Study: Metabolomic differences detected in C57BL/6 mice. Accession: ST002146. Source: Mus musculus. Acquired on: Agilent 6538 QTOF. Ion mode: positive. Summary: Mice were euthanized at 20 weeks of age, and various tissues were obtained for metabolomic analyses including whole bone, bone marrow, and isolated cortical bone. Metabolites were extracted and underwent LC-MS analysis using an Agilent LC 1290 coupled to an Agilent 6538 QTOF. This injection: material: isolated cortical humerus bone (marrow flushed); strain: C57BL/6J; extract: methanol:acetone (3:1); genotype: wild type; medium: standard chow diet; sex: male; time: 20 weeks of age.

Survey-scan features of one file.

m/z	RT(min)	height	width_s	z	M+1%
352.890	23.18	6.2e3	101	-	-
750.783	23.18	2.5e3	44	-	-
802.788	23.18	2.4e3	14	-	-
282.277	23.18	2.1e3	12	-	-
231.058	23.18	2.1e3	14	-	-
149.110	23.18	2.0e3	50	-	-
939.782	23.18	1.8e3	25	-	-
907.818	23.18	1.8e3	48	-	-
369.258	23.18	1.7e3	12	-	-
1084.776	23.18	1.5e3	50	-	-
870.783	23.21	2.5e3	42	1	42
610.910	23.21	2.3e3	11	-	-
1006.758	23.21	1.9e3	76	-	-
786.826	23.21	1.9e3	65	-	-
1059.778	23.21	1.7e3	74	-	-
1022.733	23.21	1.5e3	54	-	-
1152.761	23.21	1.5e3	45	-	-
608.866	23.23	9.8e3	82	-	-
420.875	23.23	7.5e3	8	-	-
624.837	23.23	6.3e3	89	-	-
556.848	23.23	6.2e3	7	-	-
106.952	23.23	2.6e3	12	-	-
269.985	23.23	2.3e3	35	-	-
693.843	23.23	2.0e3	18	-	-
228.949	23.23	1.7e3	37	-	-
488.867	23.25	5.7e3	104	-	-
146.978	23.25	3.9e3	15	-	-
558.852	23.25	2.1e3	95	-	-
734.812	23.25	2.0e3	18	-	-
991.790	23.25	1.8e3	86	-	-
1076.783	23.25	1.7e3	23	-	-
804.829	23.25	1.5e3	22	-	-
217.097	23.27	8.9e3	38	-	-
692.827	23.27	6.8e3	80	-	-
676.854	23.27	6.3e3	90	-	-
694.824	23.27	2.5e3	84	-	-
149.115	23.27	1.9e3	20	-	-
291.116	23.27	1.7e3	12	-	-
410.847	23.27	1.6e3	14	-	-
641.825	23.27	1.5e3	11	-	-
